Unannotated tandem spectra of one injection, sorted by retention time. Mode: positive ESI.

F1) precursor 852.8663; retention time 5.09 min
strong (>30%): 706.418 707.371
medium (5-30%): 398.161 399.180 707.545 708.424

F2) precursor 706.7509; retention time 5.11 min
strong (>30%): 398.132 560.266 561.296
medium (5-30%): 380.154 399.128 560.455 562.295 704.329

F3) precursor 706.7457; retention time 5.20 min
strong (>30%): 398.164 560.244 561.258
medium (5-30%): 381.111 399.109 400.107 562.246
weak (<5%): 560.452

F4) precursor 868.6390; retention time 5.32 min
strong (>30%): 398.113 706.372 707.386 708.449 722.415 723.340 866.494
medium (5-30%): 399.191 415.176 416.189 723.579 724.278 725.382 733.525 742.678 817.963 822.412 833.213 849.139 850.239 850.468 866.664

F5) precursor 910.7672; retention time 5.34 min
strong (>30%): 398.149 706.318 764.502 765.337
medium (5-30%): 400.119 412.101 561.003 671.335 707.559 708.272 765.521 766.328 847.179 850.510 851.439 853.571 875.804 880.255 880.551 892.055 892.355 894.388

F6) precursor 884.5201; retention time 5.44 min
strong (>30%): 416.160 430.055 431.189 794.462 838.415 839.405 852.407 866.395 867.403 882.417
medium (5-30%): 381.184 398.124 417.090 432.253 722.389 723.317 738.380 795.543 821.054 853.472 866.656 882.651

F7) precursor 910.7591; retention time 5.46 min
strong (>30%): 398.126 417.214 430.171 431.025 431.195 748.464 750.283 764.473 765.430 850.596 851.417 873.210
medium (5-30%): 399.117 412.172 413.122 613.992 706.349 821.055 829.219 851.553 866.418 892.223

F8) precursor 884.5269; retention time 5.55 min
strong (>30%): 853.344 866.198 882.539
medium (5-30%): 414.117 415.147 510.178 513.053 515.616 554.928 595.116 680.116 704.268 706.303 723.202 733.243 759.084 839.242 839.525 847.553 864.867 865.366 866.394

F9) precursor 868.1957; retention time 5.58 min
strong (>30%): 706.398 707.285 778.384 822.448 837.464 850.482 866.478
medium (5-30%): 398.235 453.053 461.803 477.022 511.147 719.459 720.306 722.383 723.333 725.304 778.592 780.273 791.335 823.450 824.430

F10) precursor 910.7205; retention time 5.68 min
strong (>30%): 380.109 748.371 749.357 750.416 764.359 765.336 851.531
medium (5-30%): 299.993 300.866 358.053 381.115 398.305 400.169 428.084 529.122 581.683 765.487 766.303 810.368 813.553 850.478 892.482

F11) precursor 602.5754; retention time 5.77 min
strong (>30%): 398.113 399.048 542.050
medium (5-30%): 188.928 289.147 338.116 367.059 375.084 380.086 400.121 441.242 527.053 528.148 539.180 542.300 543.199 544.183 554.991 566.929 583.035 585.030 586.257

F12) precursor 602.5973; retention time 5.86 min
strong (>30%): 312.022 381.211 398.024 412.084 414.147 427.997 428.961 430.115 432.897 437.897 441.056 469.135 473.085 473.897 485.085 486.144 542.257 543.108 559.108 570.053 583.185 584.083

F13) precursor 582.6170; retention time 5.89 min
strong (>30%): 380.161 440.104 441.144
medium (5-30%): 192.053 272.115 335.997 396.177 425.105 439.194 442.166 443.084 464.991 501.147
weak (<5%): 297.897 325.334 327.835 365.116 391.085 414.959 545.241 550.240 563.834

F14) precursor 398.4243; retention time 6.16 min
strong (>30%): 135.116 196.990 247.959 253.084 294.053 326.678 327.116 379.058
medium (5-30%): 212.053 312.272 365.990 378.864 379.958 396.020
weak (<5%): 157.010

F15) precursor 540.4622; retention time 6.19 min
strong (>30%): 380.104 394.804 440.080 506.134 509.147 509.991 520.866 522.057 523.303 524.025
medium (5-30%): 347.896 355.803 396.906 440.330 441.162 442.178 450.960 478.928 492.808 496.303 520.064 529.115

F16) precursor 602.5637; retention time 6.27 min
strong (>30%): 412.124 413.110 414.162 556.274
medium (5-30%): 385.115 395.164 396.117 398.082 399.061 415.095 556.491 557.190 559.959 583.348
weak (<5%): 215.022 290.978 369.971 374.960 421.147

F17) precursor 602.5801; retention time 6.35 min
strong (>30%): 356.147 384.962 412.191 413.063 414.162 415.081 460.179 498.991 530.219 558.124 558.269 559.084 585.303
medium (5-30%): 300.022 370.118 394.115 398.155 426.996 503.897 512.241 572.116 584.203

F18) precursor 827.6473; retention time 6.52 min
strong (>30%): 329.872 408.835 414.086 415.128 418.927 421.052 425.772 498.185 790.234 808.258 809.274
medium (5-30%): 412.924 420.048 429.971 444.991 500.303 546.055 610.398 679.866 745.240 758.335 782.243

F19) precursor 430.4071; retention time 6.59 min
strong (>30%): 272.940
medium (5-30%): 273.886 283.147 287.022 304.946 323.147 343.795 393.803 394.103 410.022 411.054
weak (<5%): 181.833

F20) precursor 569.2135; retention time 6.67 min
strong (>30%): 509.155 510.111
medium (5-30%): 353.006 511.142

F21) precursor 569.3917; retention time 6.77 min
strong (>30%): 509.098 510.198
medium (5-30%): 282.990 333.372 348.866 350.991 353.024 370.959 380.053 392.115 411.053 420.841 428.959 442.054 451.840 487.085 488.209 495.084 524.303 551.116 552.054 554.178

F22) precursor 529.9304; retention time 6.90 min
strong (>30%): 412.124 413.096 414.109 469.006
medium (5-30%): 260.111 314.084 385.105 386.006 395.202 397.772 398.130 399.190 414.975 416.901 456.772 469.931 471.033 479.053 489.553 495.115 511.113 512.160

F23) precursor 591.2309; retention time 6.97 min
strong (>30%): 184.061 322.972 545.173 573.237
medium (5-30%): 185.056 210.990 268.865 309.928 340.879 363.116 366.997 379.843 379.976 405.212 412.141 440.991 446.116 531.927 546.231 553.196 571.165 574.235

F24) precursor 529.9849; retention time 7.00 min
strong (>30%): 398.054 412.056 413.180 413.993 414.184 440.972 467.961 468.987 469.902 492.111 497.141 511.147
medium (5-30%): 156.928 248.959 312.053 367.084 371.884 431.866 451.113 470.981 487.116 509.961

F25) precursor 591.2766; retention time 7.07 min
strong (>30%): 412.090 413.137 414.077 414.250 487.888 489.897 573.076 574.260
medium (5-30%): 211.053 263.991 281.865 335.178 349.272 378.963 396.265 411.022 423.178 461.000 467.179 528.012 539.116 549.006

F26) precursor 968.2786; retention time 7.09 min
strong (>30%): 491.957 493.068 494.035 495.071 497.094 499.080
medium (5-30%): 412.121 463.058 476.001 477.920 480.119 498.043 513.167 578.009 592.183 608.023 887.494 931.454 937.455 948.318 949.216 950.323

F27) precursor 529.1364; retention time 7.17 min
strong (>30%): 440.972 467.169 468.992 470.028 508.928 511.140
medium (5-30%): 315.022 354.834 397.866 411.100 430.120 441.888 443.050 444.991 465.244 467.882 471.053 478.304 497.022 510.052 510.319 512.398

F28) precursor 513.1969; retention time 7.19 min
strong (>30%): 354.918 453.049 453.979 495.064
medium (5-30%): 240.960 297.961 299.959 357.995 394.925 425.039 430.991 434.897 435.107 452.148 455.005 470.073 477.013 478.936 481.102 493.043 494.130 496.124

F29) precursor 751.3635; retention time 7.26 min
strong (>30%): 340.006 357.984
medium (5-30%): 291.965 330.042 340.988 358.988 375.996 632.272 715.273 732.322 733.216 733.964
weak (<5%): 252.006 275.999 279.836 293.080 322.063 375.038 376.267 398.150 719.773 733.757

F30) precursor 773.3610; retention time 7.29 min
strong (>30%): 397.963 755.298
medium (5-30%): 313.078 396.116 412.090 412.464 412.989 413.188 414.126 428.137 430.129 441.866 445.664 469.050 527.016 687.242 725.201 739.215 753.067 753.440 754.473 756.269

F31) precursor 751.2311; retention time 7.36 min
strong (>30%): 263.928 290.865 422.943 441.147 455.039 460.269 474.992 509.073 550.367 589.033 615.179 616.094 689.210 715.147 716.347 731.434 731.992 732.310 733.099 733.345 734.263 734.527

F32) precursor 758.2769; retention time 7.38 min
strong (>30%): 412.110 414.104
medium (5-30%): 260.087 385.122 398.138 399.118 413.131 415.157 586.334 740.284
weak (<5%): 384.139 638.265 698.378 727.212 738.447

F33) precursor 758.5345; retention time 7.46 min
strong (>30%): 412.075 414.108
medium (5-30%): 395.975 398.053 413.109 415.099 415.263 739.350 741.331
weak (<5%): 394.124 397.158 398.987 669.216 669.442 740.185 740.430

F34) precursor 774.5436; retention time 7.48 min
strong (>30%): 398.136 412.114 413.133 414.151
medium (5-30%): 260.095 385.110 394.130 396.065 399.077 415.131 437.027 444.071 614.326 755.453 756.264 757.196
weak (<5%): 389.959 428.172 441.052 615.022 640.317 758.474

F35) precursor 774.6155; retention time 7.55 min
strong (>30%): 398.093 412.111 413.120 414.115
medium (5-30%): 260.071 261.119 370.116 385.092 394.100 395.099 399.098 415.143 755.289
weak (<5%): 396.142 495.074 556.246 756.176

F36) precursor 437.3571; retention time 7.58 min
strong (>30%): 157.053 184.952 190.896 201.897 209.022 223.011 259.866 263.002 282.001 285.834 287.960 318.873 323.053 330.869 352.991 377.116 388.684 409.053 416.740 419.033 421.088
medium (5-30%): 302.833

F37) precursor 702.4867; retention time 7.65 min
strong (>30%): 441.010 541.129
medium (5-30%): 243.977 261.989 279.960 395.093 395.780 423.026 442.079 523.021 542.129 684.381
weak (<5%): 245.015 615.111

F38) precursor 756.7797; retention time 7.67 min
strong (>30%): 398.100 412.130 413.124 414.125
medium (5-30%): 342.066 384.159 385.090 386.242 394.102 395.147 396.097 399.104 410.136 411.038 415.127 416.078 430.157 622.166 719.301 721.237 737.299 740.293

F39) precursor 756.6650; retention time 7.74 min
strong (>30%): 398.098 412.115 413.091 414.134 436.973
medium (5-30%): 285.053 301.082 341.167 382.166 384.104 395.126 396.098 399.078 415.112 430.142 449.016 467.153 468.078 721.411 737.451 738.438 739.390

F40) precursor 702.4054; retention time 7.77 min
strong (>30%): 456.981 666.307 671.339 682.501 683.282 683.586 684.346
medium (5-30%): 349.023 404.947 417.866 423.048 440.947 518.835 524.992 538.678 541.166 541.994 561.310 566.055 657.107 670.114 685.338

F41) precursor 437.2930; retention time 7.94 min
strong (>30%): 302.888
medium (5-30%): 222.895 225.039 253.928 258.923 286.991 303.953 311.084 323.087 357.116 364.990 376.834 377.028 377.959 392.991 406.897 407.214 408.054 409.022 418.022 419.994
weak (<5%): 338.741

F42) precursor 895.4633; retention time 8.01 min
strong (>30%): 437.034 438.011 481.042
medium (5-30%): 414.014 442.148 479.167 479.846 480.097 481.781 482.061 650.992 719.257 748.554 755.398 814.449 832.333 834.331 840.352 859.290 876.569 877.534 878.380

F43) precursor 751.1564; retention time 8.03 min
strong (>30%): 436.918 438.018 732.137 733.352
medium (5-30%): 258.974 335.105 397.112 406.959 439.907 441.044 498.869 511.022 549.073 668.491 678.367 690.348 697.334 715.330 716.211 732.836 734.439 735.497

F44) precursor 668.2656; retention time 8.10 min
strong (>30%): 318.123
medium (5-30%): 319.091 358.961 504.198 535.168 546.114 568.144 568.963 630.225 631.304 632.208 648.210 648.377 649.370 650.327 651.160 652.265
weak (<5%): 337.022 338.928 339.995 442.857 463.116

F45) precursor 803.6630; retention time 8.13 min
strong (>30%): 785.486 786.443
medium (5-30%): 559.183 725.505 726.482 743.388 767.468 784.367

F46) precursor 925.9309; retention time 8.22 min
strong (>30%): 437.046 511.100 845.503 846.499 847.627 848.577 865.564
medium (5-30%): 438.049 451.029 497.045 512.126 653.343 753.296 830.538 843.508 844.453 845.155 866.563 906.484 907.308 908.423 923.581

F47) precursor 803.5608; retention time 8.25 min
strong (>30%): 785.393 786.310
medium (5-30%): 349.991 376.022 463.035 494.033 548.187 560.109 690.227 701.431 713.430 714.436 723.268 743.363 757.315 758.293 768.199 769.272 774.335 783.766 784.203 786.668

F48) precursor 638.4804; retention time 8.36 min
strong (>30%): 458.135 476.189 619.341 620.273 621.168
medium (5-30%): 193.956 206.897 241.921 380.209 394.928 422.115 435.116 459.161 460.402 475.054 477.075 484.959 506.128 520.959 601.263 603.303 607.172

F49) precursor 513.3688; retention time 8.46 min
strong (>30%): 424.941 453.042
medium (5-30%): 343.022 357.928 386.116 387.055 395.273 396.104 429.719 433.134 435.022 437.022 446.053 449.173 454.066 460.866 481.959 494.056 495.138 496.057 497.005 497.222

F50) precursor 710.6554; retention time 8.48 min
strong (>30%): 396.112 397.145 538.327
medium (5-30%): 366.041 380.060 539.323 691.217 692.419
weak (<5%): 691.422 693.268

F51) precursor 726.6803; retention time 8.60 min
strong (>30%): 566.381 567.316 638.414 639.416
medium (5-30%): 341.139 380.157 381.114 382.113 396.138 397.181 398.159 568.300 640.385 708.538 709.287
weak (<5%): 366.191 412.128 665.315 707.441

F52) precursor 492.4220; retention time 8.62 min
strong (>30%): 456.103 457.043 474.102
medium (5-30%): 199.011 217.802 275.994 277.928 313.178 328.976 338.965 340.929 346.976 349.036 365.035 410.100 411.012 471.147 472.873 473.559 474.988 475.269 475.952

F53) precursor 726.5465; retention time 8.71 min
strong (>30%): 566.351 638.429 639.413
medium (5-30%): 378.116 381.201 396.040 397.003 398.096 412.176 414.052 566.629 567.380 640.431 690.269 707.333 708.165 708.462 709.348
weak (<5%): 340.063 366.255 465.040 499.929

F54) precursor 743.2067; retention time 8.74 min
strong (>30%): 579.251 723.333 724.370
medium (5-30%): 395.096 413.105 483.065 516.991 569.125 580.230 581.200 624.350 643.008 654.381 695.334 699.425 705.394 706.517 707.359 711.422 713.372 725.279 726.485

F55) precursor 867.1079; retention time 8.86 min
strong (>30%): 318.121 767.327 784.250 785.246 807.332 830.491 847.027 847.305 848.506 849.420 850.471
medium (5-30%): 426.092 517.071 625.232 707.324 709.117 768.543 785.457 788.367 789.228 819.403 835.487

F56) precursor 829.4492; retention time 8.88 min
strong (>30%): 749.478 810.280 811.341 812.369
medium (5-30%): 336.068 405.117 442.914 495.046 513.067 514.102 515.167 768.539 769.420 784.349 785.389 792.232 793.369 794.406 797.345 809.388 810.453 813.444

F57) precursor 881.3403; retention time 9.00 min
strong (>30%): 412.060 482.104 513.160 585.400 705.357 723.442 740.419 783.346 799.159 801.322 802.375 802.570 817.423 818.359 827.574 836.252 845.384 852.517 861.393 862.405 863.448 864.421

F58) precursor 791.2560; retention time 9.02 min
strong (>30%): 318.084 494.012 495.093 496.024 709.471 711.411 771.293 772.349 773.284
medium (5-30%): 393.085 449.022 479.117 481.173 497.143 676.229 693.366 712.447 755.379 756.683 771.622 773.472 774.351

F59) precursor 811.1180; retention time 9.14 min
strong (>30%): 497.115 498.151
medium (5-30%): 336.139 337.979 380.910 409.047 506.099 514.981 649.131 711.342 716.156 729.266 729.461 730.595 751.291 751.550 775.333 791.409 792.311 793.094 793.513 794.352

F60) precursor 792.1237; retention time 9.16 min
strong (>30%): 479.111 495.138 710.427 772.336 773.296 774.344
medium (5-30%): 284.003 303.111 318.010 318.207 351.134 425.036 497.069 649.182 676.147 709.149 712.299 730.338 731.023 758.680 760.474 774.007

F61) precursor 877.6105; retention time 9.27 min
strong (>30%): 435.081 465.084 483.096 719.446 737.505 817.424
medium (5-30%): 331.011 417.117 436.084 447.085 453.117 466.106 507.126 525.133 567.372 581.093 701.243 720.405 795.483 819.217 859.019 859.362

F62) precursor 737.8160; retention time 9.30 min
strong (>30%): 689.435 707.485 708.446 719.398 720.415
medium (5-30%): 281.036 321.092 417.133 429.115 430.050 435.094 447.104 448.094 465.084 654.227 655.140 679.416 690.417 701.487 702.441 718.475 721.468

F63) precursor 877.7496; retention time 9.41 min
strong (>30%): 431.089 446.997 449.144 465.103 483.079 719.340 783.346 797.449 817.417 859.315
medium (5-30%): 417.110 435.039 466.134 507.044 525.101 737.436 795.353 799.195 799.474 841.400 859.525 860.535

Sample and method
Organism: Fungi
Acquired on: amaZon X
Preparation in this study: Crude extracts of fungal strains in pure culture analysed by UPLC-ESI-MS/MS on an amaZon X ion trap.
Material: crude extract of pure fungal culture
Method: UPLC-ESI-MS/MS, amaZon X
Setting: root endosphere isolate
Data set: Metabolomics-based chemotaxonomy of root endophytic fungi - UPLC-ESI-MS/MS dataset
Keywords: Endophytes, Fungi
